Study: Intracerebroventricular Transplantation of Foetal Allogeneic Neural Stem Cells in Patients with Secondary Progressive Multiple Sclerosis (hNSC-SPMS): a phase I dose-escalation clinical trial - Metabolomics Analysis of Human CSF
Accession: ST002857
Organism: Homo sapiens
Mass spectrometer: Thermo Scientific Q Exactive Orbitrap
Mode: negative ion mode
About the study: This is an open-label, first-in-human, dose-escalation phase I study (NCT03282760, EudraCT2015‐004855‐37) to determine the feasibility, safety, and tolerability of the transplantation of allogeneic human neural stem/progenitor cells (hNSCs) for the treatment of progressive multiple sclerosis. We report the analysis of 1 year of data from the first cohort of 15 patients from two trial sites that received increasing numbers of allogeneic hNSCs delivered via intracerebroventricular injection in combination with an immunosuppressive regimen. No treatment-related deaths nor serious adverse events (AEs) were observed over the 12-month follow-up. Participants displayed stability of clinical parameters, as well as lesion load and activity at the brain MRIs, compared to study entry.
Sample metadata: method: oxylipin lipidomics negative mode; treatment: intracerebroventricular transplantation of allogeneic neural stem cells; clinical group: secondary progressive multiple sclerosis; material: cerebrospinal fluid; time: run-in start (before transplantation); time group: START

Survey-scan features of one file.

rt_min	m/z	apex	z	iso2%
2.15	315.920	2.6e4	-	-
2.15	315.929	2.5e4	-	-
2.15	493.070	2.1e4	-	-
2.15	256.010	2.1e4	-	-
2.16	382.006	1.1e5	-	-
2.16	307.948	1.1e5	-	-
2.16	451.988	9.1e4	1	-
2.16	227.016	5.6e4	-	-
2.16	375.054	4.7e4	-	-
2.16	355.047	4.6e4	-	-
2.16	311.961	3.9e4	-	-
2.16	304.933	3.5e4	-	-
2.16	265.966	2.6e4	-	-
2.16	496.014	2.5e4	-	-
2.17	264.966	2.3e5	-	-
2.17	211.046	1.8e5	-	-
2.17	281.010	1.5e5	-	-
2.17	166.043	9.6e4	-	-
2.17	310.932	7.0e4	-	-
2.17	199.097	6.3e4	-	-
2.17	407.984	5.7e4	-	-
2.17	223.974	4.4e4	-	-
2.17	308.931	4.3e4	-	-
2.17	169.086	3.6e4	-	-
2.17	499.950	3.5e4	-	-
2.17	168.989	3.2e4	-	-
2.17	421.974	3.2e4	-	-
2.17	349.917	3.2e4	-	-
2.17	229.011	2.6e4	-	-
2.17	441.960	2.6e4	-	-
2.17	381.026	2.6e4	-	-
2.17	127.075	2.2e4	-	-
2.17	305.969	2.2e4	-	-
2.17	312.934	2.1e4	-	-
2.17	121.028	1.5e5	-	-
2.17	307.984	1.4e5	-	-
2.17	220.976	7.2e4	-	-
2.17	310.963	6.6e4	-	-
2.17	247.963	6.0e4	-	-
2.17	301.932	5.8e4	-	-
2.17	227.093	5.5e4	-	-
2.17	278.994	5.1e4	-	-
2.17	289.906	4.8e4	-	-
2.17	241.108	4.3e4	-	-
2.17	307.932	3.9e4	-	-
2.17	225.113	3.8e4	-	-
2.17	291.903	3.2e4	-	-
2.17	279.031	3.1e4	-	-
2.17	255.124	2.8e4	-	-
2.17	327.145	2.3e4	-	-
2.17	326.926	2.1e4	-	-
2.18	299.935	1.5e5	-	-
2.18	355.988	8.7e4	-	-
2.18	143.070	8.7e4	-	-
2.18	243.124	7.8e4	-	-
2.18	281.969	6.9e4	-	-
2.18	359.946	5.9e4	-	-
2.18	127.039	4.0e4	-	-
2.18	345.959	2.3e4	-	-
2.18	313.130	2.2e4	-	-
2.18	167.071	2.1e4	-	-
2.19	541.266	1.0e5	1	-
2.19	130.983	4.1e4	-	-
2.19	255.114	2.0e4	-	-
2.20	285.135	3.0e4	-	-
2.21	422.071	3.5e4	-	-
2.21	185.100	2.9e4	-	-
2.21	348.034	3.3e4	-	-
2.22	116.920	4.5e4	-	-
2.22	156.998	3.5e4	-	-
2.23	135.044	6.5e4	-	-
2.23	213.113	5.3e4	-	-
2.23	216.854	4.3e4	-	-
2.23	211.097	4.0e4	-	-
2.23	275.151	3.3e4	-	-
2.23	299.150	3.1e4	-	-
2.23	327.975	2.6e4	-	-
2.23	141.091	2.6e4	-	-
2.23	144.045	2.3e4	-	-
2.23	143.034	2.1e4	-	-
2.23	181.086	2.0e4	-	-
2.23	138.019	1.5e5	-	-
2.23	216.124	3.9e4	-	-
2.23	171.019	3.4e4	-	-
2.23	149.060	2.2e4	-	-
2.24	214.145	1.0e5	-	-
2.24	197.082	2.6e4	-	-
2.24	222.680	8.8e4	-	-
2.24	539.250	6.9e4	-	-
2.24	145.086	6.7e4	-	-
2.24	551.148	5.3e4	-	-
2.24	223.375	5.3e4	-	-
2.24	168.029	5.1e4	-	-
2.24	183.102	3.5e4	-	-
2.24	743.140	3.5e4	-	-
2.24	153.006	3.5e4	-	-
2.24	273.135	3.2e4	-	-
2.24	335.917	2.5e4	-	-
2.24	283.119	2.2e4	-	-
2.25	459.999	4.9e4	-	-
2.25	285.004	4.2e4	-	-
2.25	145.930	4.1e4	-	-
2.25	367.901	3.8e4	-	-
2.25	155.070	3.1e4	-	-
2.25	364.946	2.0e4	-	-
2.25	113.060	1.9e4	-	-
2.26	277.016	2.4e5	-	-
2.26	329.927	2.2e5	-	-
2.26	339.956	2.0e5	1	-
2.26	535.997	2.0e5	1	26
2.26	242.038	1.8e5	-	-
2.26	287.045	1.6e5	-	-
2.26	226.006	1.6e5	-	-
2.26	243.036	1.4e5	-	-
2.26	343.962	1.0e5	-	-
2.26	279.013	9.2e4	-	-
2.26	331.924	8.7e4	-	-
2.26	485.978	8.4e4	1	-
2.26	291.016	7.1e4	-	-
2.26	311.003	7.1e4	-	-
2.26	296.959	5.7e4	-	-
2.26	340.965	5.3e4	-	-
2.26	365.904	5.0e4	-	-
2.26	309.014	4.0e4	-	-
2.26	342.964	3.3e4	-	-
2.26	297.956	3.3e4	-	-
2.26	507.960	3.2e4	-	-
2.26	298.954	3.2e4	-	-
2.26	333.934	3.0e4	-	-
2.26	330.927	2.8e4	-	-
2.26	324.992	2.6e4	-	-
2.26	283.087	2.5e4	-	-
2.26	383.983	2.5e4	-	-
2.26	316.948	2.3e4	-	-
2.26	374.046	2.0e4	-	-
2.26	215.009	4.5e4	-	-
2.26	331.071	4.2e4	-	-
2.26	278.015	3.9e4	-	-
2.26	335.961	3.3e4	-	-
2.26	331.009	3.3e4	-	-
2.26	148.979	3.2e4	-	-
2.26	263.009	2.7e4	-	-
2.26	329.161	2.6e4	-	-
2.26	172.105	2.5e4	-	-
2.26	375.166	2.4e4	-	-
2.26	389.939	2.3e4	-	-
2.27	199.022	2.3e4	-	-
2.27	176.961	1.9e4	-	-
2.27	182.118	1.9e4	-	-
2.27	257.103	5.1e4	-	-
2.28	316.075	2.8e4	-	-
2.28	236.912	2.6e4	-	-
2.29	235.944	8.3e4	-	-
2.29	245.140	4.2e4	-	-
2.29	179.936	2.4e4	-	-
2.29	164.930	2.3e4	-	-
2.29	207.113	2.3e4	-	-
2.29	189.956	2.2e4	-	-
2.29	285.943	2.0e4	-	-
2.29	231.967	2.0e4	-	-
2.29	110.035	1.9e4	-	-
2.31	218.982	2.4e5	-	-
2.31	171.102	2.2e5	-	-
2.31	269.140	2.6e4	-	-
2.31	552.149	2.5e4	-	-
2.31	141.091	2.1e4	-	-
2.32	297.075	2.9e5	1	38
2.32	406.021	8.9e4	-	-
2.32	364.022	8.2e4	-	-
2.32	150.988	8.0e4	-	-
2.32	506.037	7.4e4	-	-
2.32	351.130	5.8e4	-	-
2.32	341.065	4.9e4	-	-
2.32	576.116	4.7e4	-	-
2.32	487.183	3.8e4	-	-
2.32	363.024	3.7e4	-	-
2.32	239.091	3.5e4	-	-
2.32	243.088	3.3e4	-	-
2.32	387.961	2.9e4	-	-
2.32	315.084	2.6e4	-	-
2.32	305.089	2.4e4	-	-
2.32	279.109	2.3e4	-	-
2.32	528.019	2.3e4	-	-
2.32	404.042	2.3e4	-	-
2.32	377.068	2.3e4	-	-
2.32	365.146	2.0e4	-	-
2.33	361.024	6.2e4	-	-
2.33	323.054	4.5e4	-	-
2.33	259.083	4.4e4	-	-
2.33	405.192	4.1e4	-	-
2.33	385.964	3.9e4	-	-
2.33	153.091	3.8e4	-	-
2.33	303.145	3.6e4	-	-
2.33	395.992	3.4e4	-	-
2.33	329.074	3.2e4	-	-
2.33	329.176	3.0e4	-	-
2.33	302.005	2.7e4	-	-
2.33	154.995	2.5e4	-	-
2.33	283.156	2.4e4	-	-
2.33	167.107	2.3e4	-	-
2.33	173.045	2.1e4	-	-
2.33	233.947	2.1e4	-	-
2.33	301.006	1.6e5	-	-
2.33	232.988	2.9e4	-	-
2.33	282.995	2.8e4	-	-
2.33	281.950	2.4e4	-	-
2.34	300.026	9.1e4	-	-
2.34	301.023	7.7e4	-	-
2.34	353.014	3.6e4	-	-
2.34	292.995	2.2e4	-	-
2.34	303.003	2.2e4	-	-
2.34	745.139	2.1e4	-	-
2.34	257.140	5.8e4	-	-
2.35	239.903	3.6e4	-	-
2.35	178.948	2.4e4	-	-
2.35	200.858	2.1e4	-	-
2.36	216.966	2.3e4	-	-
2.36	407.208	1.4e5	1	-
2.36	118.926	6.4e4	-	-
2.36	183.004	2.6e4	-	-
2.36	230.956	2.1e4	-	-
2.36	253.070	2.1e4	-	-
2.37	207.931	5.1e4	-	-
2.37	339.920	3.0e4	-	-
2.37	331.192	2.2e4	-	-
2.37	153.055	2.0e4	-	-
2.38	290.941	2.0e4	-	-
2.38	253.955	4.9e4	-	-
2.39	428.093	2.7e4	-	-
2.39	142.050	2.0e4	-	-
2.40	411.158	1.5e5	1	32
2.40	156.066	2.0e4	-	-
2.40	465.213	1.9e4	-	-
2.41	222.680	6.4e4	-	-
2.41	435.082	3.3e4	-	-
2.41	122.035	1.9e4	-	-
2.42	185.042	2.8e4	-	-
2.42	329.928	2.8e4	-	-
2.42	756.074	2.3e4	-	-
2.42	411.950	2.0e4	-	-
2.42	323.885	2.0e4	-	-
2.42	226.007	2.2e5	-	-
2.42	242.038	1.7e5	-	-
2.42	227.004	1.6e5	-	-
2.42	291.016	1.5e5	-	-
2.42	243.036	1.3e5	-	-
2.42	385.962	1.2e5	1	-
2.42	277.016	1.1e5	-	-
2.42	343.962	1.1e5	-	-
2.42	357.008	1.1e5	-	-
2.42	331.009	9.8e4	-	-
2.42	287.045	9.2e4	-	-
2.42	485.978	8.9e4	1	-
2.42	340.964	7.2e4	-	-
2.42	279.013	5.3e4	-	-
2.42	383.983	5.1e4	-	-
2.42	309.014	5.0e4	-	-
2.42	283.086	4.6e4	-	-
2.42	447.064	4.2e4	-	-
2.42	500.091	3.9e4	-	-
2.42	342.964	3.7e4	-	-
2.42	331.071	3.4e4	-	-
2.42	357.967	3.3e4	-	-
2.42	459.999	2.8e4	-	-
2.42	355.029	2.6e4	-	-
2.42	352.986	2.6e4	-	-
2.42	344.960	2.6e4	-	-
2.42	330.935	2.3e4	-	-
2.42	369.898	2.2e4	-	-
2.42	757.075	2.2e4	-	-
2.42	145.966	2.0e4	-	-
2.43	185.118	1.2e5	-	-
2.43	365.904	1.2e5	1	71
2.43	375.933	1.0e5	1	43
2.43	657.158	7.9e4	-	-
2.43	223.375	7.0e4	-	-
2.43	118.926	5.9e4	-	-
2.43	333.933	2.4e4	-	-
2.43	335.961	2.1e4	-	-
2.43	222.684	2.0e4	-	-
2.43	300.026	1.5e5	-	-
2.43	301.023	9.5e4	-	-
2.43	235.926	8.1e4	-	-
2.43	498.094	7.3e4	-	-
2.43	227.129	5.2e4	-	-
2.43	166.087	3.4e4	-	-
2.43	353.014	3.4e4	-	-
2.43	333.963	2.9e4	-	-
2.43	367.014	2.6e4	-	-
2.43	403.198	2.5e4	-	-
2.43	313.166	2.2e4	-	-
2.43	229.069	2.1e4	-	-
2.43	405.926	2.0e4	-	-
2.43	160.973	2.0e4	-	-
2.43	292.995	1.9e4	-	-
2.44	264.966	1.9e4	-	-
2.45	270.079	1.4e5	1	-
2.45	178.993	2.4e4	-	-
2.45	327.974	3.8e4	-	-
2.46	289.166	5.7e4	-	-
2.47	201.113	1.5e5	1	-
2.47	321.048	2.2e4	-	-
2.47	381.203	1.4e5	1	-
2.47	187.941	2.5e4	-	-
2.47	223.095	2.4e4	-	-
2.47	104.927	2.0e4	-	-
2.47	255.011	1.9e4	-	-
2.48	301.006	1.6e5	-	-
2.48	282.995	3.1e4	-	-
2.48	302.005	2.5e4	-	-
2.49	285.090	2.3e4	-	-
2.49	583.257	7.2e4	1	-
2.49	375.025	2.6e4	-	-
2.49	239.129	2.2e4	-	-
2.50	228.160	1.1e5	1	-
2.51	159.102	8.7e4	-	-
2.51	118.926	5.9e4	-	-
2.51	401.088	5.0e4	-	-
2.53	300.026	1.0e5	-	-
2.53	301.023	8.1e4	-	-
2.53	187.133	5.9e4	-	-
2.53	353.014	2.6e4	-	-
2.53	367.014	2.3e4	-	-
2.53	125.872	2.4e4	-	-
2.53	181.897	2.2e4	-	-
2.54	445.114	3.3e4	-	-
2.55	166.924	3.4e4	-	-
2.56	178.977	1.0e5	-	-
2.57	303.989	1.4e5	-	-
2.57	118.926	5.8e4	-	-
2.57	226.997	3.6e4	-	-
2.57	417.213	4.0e4	-	-
2.57	237.044	3.3e4	-	-
2.57	127.039	3.2e4	-	-
2.59	359.150	2.0e4	-	-
2.60	411.239	4.7e4	-	-
2.60	297.244	3.2e4	-	-
2.60	287.150	2.4e4	-	-
2.61	487.255	6.2e4	1	-
2.62	152.034	2.6e4	-	-
2.63	367.159	7.5e4	-	-
2.63	285.171	2.0e4	-	-
2.64	225.915	2.8e4	-	-
2.64	271.155	5.7e4	-	-
2.65	242.038	1.9e5	1	-
2.65	211.046	1.7e5	-	-
2.65	243.036	1.5e5	-	-
2.65	168.999	8.9e4	-	-
2.65	371.190	6.1e4	-	-
2.65	151.988	5.4e4	-	-
2.65	288.044	3.1e4	-	-
2.65	277.016	3.1e4	-	-
2.65	152.985	2.7e4	-	-
2.65	343.962	2.2e4	-	-
2.65	365.904	2.1e4	-	-
2.65	485.978	2.0e4	-	-
2.66	287.045	2.6e5	-	-
2.66	385.962	2.9e4	-	-
2.66	289.041	2.3e4	-	-
2.66	340.964	1.9e4	-	-
2.67	239.949	2.4e4	-	-
2.68	118.926	5.6e4	-	-
2.69	215.129	1.3e5	1	-
2.70	243.070	2.4e5	1	-
2.70	355.176	2.3e4	-	-
2.71	205.988	2.5e4	-	-
2.71	237.111	2.2e4	-	-
2.72	645.131	2.6e4	-	-
2.74	118.926	5.8e4	-	-
2.74	197.118	2.6e4	-	-
2.74	195.084	2.0e4	-	-
2.74	303.182	7.1e4	-	-
2.74	221.983	2.7e4	-	-
2.76	170.832	2.7e4	-	-
2.76	431.229	1.3e5	1	-
2.76	179.071	4.4e4	-	-
2.76	245.083	3.5e4	-	-
2.76	267.085	2.3e4	-	-
2.77	127.039	2.7e4	-	-
2.77	208.061	2.0e4	-	-
2.78	249.978	2.3e5	-	-
2.78	206.972	3.6e4	-	-
2.78	223.376	2.3e4	-	-
2.78	381.203	2.2e4	-	-
2.81	310.164	8.3e4	1	-
2.81	264.158	3.4e4	-	-
2.81	300.135	2.0e4	-	-
2.81	237.044	3.7e4	-	-
2.81	225.149	2.0e4	-	-
2.82	118.926	5.3e4	-	-
2.82	152.978	5.1e4	-	-
2.83	226.987	8.2e4	-	-
2.83	166.050	2.8e4	-	-
2.85	300.026	1.4e5	-	-
2.85	301.023	1.0e5	-	-
2.85	345.032	4.4e4	-	-
2.85	367.014	4.1e4	-	-
2.85	148.949	2.1e4	-	-
2.85	253.217	1.9e4	-	-
2.86	353.014	3.3e4	-	-
